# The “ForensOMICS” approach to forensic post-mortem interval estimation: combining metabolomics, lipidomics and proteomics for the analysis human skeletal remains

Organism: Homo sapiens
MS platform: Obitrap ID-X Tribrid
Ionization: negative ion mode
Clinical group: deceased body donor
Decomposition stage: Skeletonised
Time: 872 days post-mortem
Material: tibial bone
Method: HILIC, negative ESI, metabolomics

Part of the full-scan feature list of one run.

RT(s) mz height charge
126 726.565 5.7e5 1
126 700.549 5.1e5 -
126 663.516 4.9e5 1
126 678.565 4.5e5 1
126 362.253 4.2e5 -
126 667.569 3.6e5 1
127 383.219 8.9e5 1
127 468.367 3.7e5 -
127 929.702 3.3e5 1
128 489.276 3.7e6 1
128 757.480 3.9e5 1
128 931.717 3.8e5 1
128 366.300 3.1e6 1
128 689.492 2.2e6 1
128 435.232 1.3e6 -
128 666.565 1.1e6 -
128 1011.739 4.0e5 1
128 400.185 3.8e5 -
129 484.308 7.8e5 -
129 745.617 4.4e5 1
129 384.235 4.0e5 -
129 392.315 2.4e6 1
129 352.284 1.5e6 1
129 625.538 1.0e6 1
129 481.352 6.3e5 1
129 692.581 5.5e5 1
129 652.550 4.8e5 1
129 357.216 4.7e5 -
129 441.320 3.5e5 1
130 396.346 9.4e5 1
130 503.220 3.7e5 -
130 436.235 3.5e5 -
131 681.001 3.1e5 -
132 609.471 1.2e7 -
132 932.531 4.5e5 1
132 672.467 3.1e5 -
132 396.310 3.6e5 1
132 412.305 3.5e5 1
134 423.310 3.5e5 1
135 411.310 6.7e5 -
135 357.299 7.1e5 -
135 677.458 6.3e5 1
135 610.502 3.2e5 -
136 449.326 4.5e5 1
136 410.362 4.4e5 1
136 426.320 9.4e5 1
137 428.315 3.8e6 1
137 410.326 1.0e6 -
140 369.299 4.9e5 -
141 437.325 1.1e6 1
141 659.505 8.3e5 1
141 565.445 6.5e5 -
141 414.321 5.9e5 1
141 395.219 3.9e5 1
141 380.315 4.4e6 1
141 666.529 6.4e5 1
141 353.304 6.1e5 1
141 509.383 6.1e5 1
141 423.346 5.6e5 1
141 368.315 4.5e5 1
142 377.141 6.0e5 1
142 462.319 5.2e5 1
142 424.378 3.7e5 1
142 394.331 8.4e6 1
142 393.299 5.8e5 1
142 554.440 4.6e5 1
144 611.486 5.6e6 1
144 726.605 4.1e5 1
144 655.419 3.5e5 1
145 701.424 5.1e5 1
145 679.474 4.0e5 -
145 379.320 3.9e5 -
146 418.307 3.0e5 -
147 424.342 3.7e5 1
147 580.456 3.4e6 1
147 428.336 1.7e6 1
147 567.461 1.2e6 1
147 535.398 6.0e5 1
147 453.356 5.8e5 1
147 573.450 5.2e5 1
147 367.284 3.6e5 1
148 425.325 3.0e6 1
148 451.341 1.9e6 -
148 749.592 8.1e5 1
148 707.545 4.6e5 1
148 602.369 3.5e5 1
148 403.156 3.3e5 1
148 635.505 4.0e6 1
148 412.341 1.2e6 1
148 371.219 8.1e5 1
148 488.282 7.9e5 1
149 622.466 6.1e5 -
149 479.329 4.9e5 -
149 482.384 3.6e5 1
149 408.346 2.3e6 1
149 449.310 2.0e6 1
149 438.393 9.5e5 1
149 439.305 5.9e5 1
149 419.317 5.5e5 -
149 452.344 5.2e5 -
149 467.336 4.8e5 -
149 479.372 4.8e5 1
149 496.435 4.7e5 -
149 363.289 4.5e5 1
149 400.341 3.0e5 1
149 562.248 3.0e5 1
150 407.315 1.4e6 1
150 674.460 3.2e5 -
151 606.472 7.2e6 1
151 469.351 5.1e6 1
151 353.141 1.9e6 1
151 633.486 7.2e5 1
151 507.440 5.1e5 1
151 587.430 4.6e5 1
151 585.490 3.7e5 1
151 507.415 3.3e5 1
151 377.271 1.9e7 1
151 593.476 5.9e6 1
151 511.398 2.8e6 1
151 381.299 1.7e6 1
151 661.521 1.5e6 1
151 413.325 9.7e5 1
151 452.373 8.0e5 1
151 423.310 7.5e5 1
151 658.397 5.7e5 -
151 533.455 4.9e5 1
151 659.502 4.4e5 1
151 624.453 4.4e5 -
151 576.497 4.3e5 1
151 599.450 3.8e5 1
151 397.234 3.7e5 1
151 403.286 3.6e5 -
151 569.334 3.5e5 -
151 583.471 3.2e5 1
152 597.503 5.5e5 1
154 405.266 3.4e6 1
154 465.356 1.5e6 1
154 623.450 9.9e5 -
154 397.330 7.0e5 1
154 409.342 4.9e5 1
154 387.285 3.7e5 -
154 439.341 1.9e7 1
154 433.330 2.6e6 1
154 365.304 4.5e5 -
154 771.615 3.8e5 1
154 617.474 3.4e5 -
154 588.264 3.1e5 1
154 500.365 3.0e5 -
155 559.471 1.5e7 1
155 611.505 1.6e6 1
155 464.282 3.6e5 1
155 605.401 3.2e5 1
156 537.414 6.5e6 1
156 595.491 4.7e6 1
156 379.156 2.4e6 1
156 416.373 1.6e6 1
156 499.362 1.2e6 -
156 414.357 9.0e5 1
156 544.311 6.6e5 1
156 381.335 6.5e5 1
156 379.320 5.5e5 1
156 425.362 5.3e5 1
156 564.461 4.6e5 -
156 691.534 3.6e5 -
156 368.279 3.1e5 1
157 526.349 5.4e5 1
157 436.281 3.0e5 1
157 372.274 1.6e6 1
158 351.185 4.1e5 -
158 552.461 3.3e5 1
158 463.341 6.1e6 1
158 607.455 3.4e6 1
158 353.182 1.5e6 1
158 422.362 1.2e6 1
158 624.482 1.1e6 1
158 419.351 7.9e5 1
158 616.350 4.6e5 -
158 483.367 4.5e5 1
158 352.188 4.3e5 -
158 499.283 4.2e5 1
158 421.330 3.6e5 1
158 493.356 3.3e5 -
158 651.481 3.1e5 -
158 552.365 3.0e5 -
159 395.315 4.6e6 1
159 379.267 5.9e5 -
159 585.486 5.2e5 1
159 631.455 5.0e5 -
159 590.476 4.4e5 -
159 727.589 3.3e5 1
159 634.470 3.0e5 -
160 594.508 4.9e5 -
160 367.242 9.1e5 -
160 637.521 4.0e5 1
160 369.239 3.7e5 1
161 394.261 4.8e5 1
161 513.378 4.1e5 1
162 578.513 7.6e5 1
162 582.472 5.7e5 1
162 367.156 4.1e5 1
166 644.464 1.0e6 1
166 671.483 7.3e5 1
166 654.456 7.0e5 1
167 601.422 1.2e6 1
167 628.440 1.2e6 1
167 627.437 8.6e5 -
167 663.535 1.7e6 1
168 608.487 1.5e7 1
168 563.429 1.6e6 1
168 425.336 6.8e5 1
169 355.156 2.6e6 1
169 400.305 3.2e5 1
169 465.302 5.9e6 1
169 409.330 5.1e6 1
169 589.445 3.2e6 1
169 453.357 2.9e6 1
169 439.352 5.3e5 1
169 897.717 3.6e5 1
170 436.378 5.7e5 1
170 676.475 5.7e5 -
170 701.419 5.5e5 -
170 477.322 3.6e5 1
171 511.471 1.4e6 1
171 537.487 2.6e6 1
171 587.505 6.9e5 1
171 564.264 3.1e5 -
172 452.921 3.4e5 -
172 592.489 3.6e5 -
174 377.271 2.0e7 1
174 659.448 4.4e6 1
174 467.372 3.2e6 1
174 643.459 4.5e5 -
174 384.933 4.4e5 -
174 677.458 4.1e5 -
174 923.733 4.0e5 1
174 639.460 3.0e5 -
174 591.461 3.7e7 1
174 727.435 1.4e6 1
174 622.503 1.1e6 1
174 1183.928 5.5e5 1
174 795.422 5.4e5 1
174 580.529 4.1e5 1
174 657.432 3.1e5 -
175 563.502 2.3e7 1
175 585.484 5.3e5 1
176 411.204 3.5e5 -
178 539.430 6.1e6 1
178 613.520 2.6e6 1
178 633.432 2.1e6 1
178 615.460 1.8e6 1
178 627.481 1.4e6 1
178 405.266 9.7e5 -
178 370.295 7.7e5 1
178 607.417 4.1e5 1
178 551.430 4.0e5 -
178 636.518 3.9e5 -
178 635.486 3.3e5 -
178 727.607 3.1e5 -
178 417.222 3.1e5 -
178 641.515 3.1e5 1
178 555.440 3.0e5 1
178 381.172 2.5e6 1
178 457.388 4.5e5 1
178 583.456 3.0e5 1
179 1157.913 8.2e5 1
179 1131.897 7.0e5 1
179 553.445 5.5e5 1
179 577.445 3.2e5 1
180 565.445 3.7e7 1
180 609.470 4.0e6 1
180 648.518 2.9e6 1
180 573.450 1.8e6 1
180 544.311 5.4e5 1
180 641.476 3.9e5 1
180 569.334 3.1e5 -
180 589.518 1.4e6 1
180 537.378 7.6e5 1
180 423.346 7.2e5 1
180 633.471 7.2e5 1
180 495.403 5.1e5 -
180 597.506 4.0e5 1
181 384.310 4.8e5 1
181 639.537 4.3e5 1
182 579.461 1.2e6 1
182 636.484 4.9e5 1
182 592.490 1.0e6 1
182 367.242 8.9e5 -
183 549.450 7.1e5 1
183 369.239 3.7e5 1
183 601.421 1.9e6 1
183 521.419 5.5e5 1
183 571.434 5.4e5 1
183 370.273 4.0e5 1
184 627.437 3.3e6 -
184 628.441 3.0e6 1
186 654.456 3.2e6 1
186 369.172 9.8e5 1
186 394.261 5.4e5 -
187 1159.923 3.3e5 1
190 622.503 4.7e5 1
191 1186.947 4.4e5 -
192 751.443 3.6e5 1
192 1185.943 5.6e5 -
196 521.383 7.2e5 1
196 423.346 3.4e5 1
198 575.466 2.9e6 1
198 1187.959 2.0e6 1
198 753.458 1.0e6 1
198 678.492 4.5e5 1
198 707.469 4.5e5 1
201 629.453 5.7e6 1
201 656.472 5.3e6 1
201 678.454 4.8e5 1
201 778.526 5.4e5 1
201 586.446 4.2e5 1
201 593.521 3.3e5 1
202 925.749 6.1e5 1
202 439.352 3.0e5 1
202 573.450 1.7e6 1
202 557.455 1.1e6 1
202 648.518 7.3e5 1
202 797.438 3.7e5 -
203 593.476 7.0e7 1
203 661.464 3.6e6 1
203 579.461 1.4e6 1
203 619.491 1.3e6 1
203 547.435 1.0e6 1
203 729.451 7.9e5 1
203 903.689 4.2e5 1
203 636.484 3.7e5 -
203 377.271 1.4e7 1
203 383.188 3.3e6 1
203 551.466 1.8e6 1
203 617.476 1.4e6 1
203 479.372 9.6e5 1
203 525.378 7.6e5 1
203 643.492 7.0e5 1
203 544.311 4.5e5 1
204 650.534 9.0e6 1
204 495.415 3.7e5 1
205 567.533 3.7e6 1
205 615.536 9.3e5 1
205 457.388 4.9e5 1
205 405.266 4.3e5 1
205 593.547 2.1e6 1
206 584.430 4.0e5 -
207 567.461 4.5e6 1
207 619.565 1.0e6 1
207 641.552 8.7e5 1
207 409.203 8.4e5 1
207 509.383 6.9e5 1
207 581.475 3.3e5 1
209 367.242 9.1e5 1
209 603.437 4.1e5 1
209 629.453 5.7e6 1
209 549.450 2.9e6 1
209 523.435 1.2e6 1
209 394.261 4.6e5 1
210 656.472 5.3e6 1
210 678.454 4.5e5 1
211 729.175 5.6e5 1
211 372.289 9.5e5 1
214 753.459 8.7e5 1
215 427.232 6.2e6 1
215 678.492 5.3e5 1
215 707.469 4.0e5 -
215 593.533 3.7e5 1
215 381.227 3.7e5 1
216 417.203 6.0e5 1
216 578.485 3.1e6 1
219 577.481 7.5e6 -
219 576.469 2.3e6 -
220 437.362 3.1e5 1
221 586.446 3.5e5 1
222 961.601 3.5e5 1
226 534.487 7.1e5 1
226 354.279 4.1e5 1
229 575.466 5.8e6 -
232 650.534 1.5e6 1
233 547.435 7.8e5 1
233 905.705 5.0e5 -
236 560.503 8.8e5 1
236 906.708 3.0e5 1
239 622.510 4.6e5 1
239 595.492 3.8e6 1
240 621.507 1.1e6 -
241 573.450 1.2e6 1
244 586.445 4.6e5 1
247 547.435 8.1e5 1
248 579.496 4.1e6 1
251 525.450 3.3e5 1
253 573.450 1.6e6 1
254 803.194 5.2e5 1
257 551.466 3.1e6 -
258 552.469 1.2e6 -
267 650.534 5.0e5 1
277 577.481 9.2e6 1
277 645.469 4.4e5 1
277 453.393 4.8e5 1
278 581.512 1.1e6 1
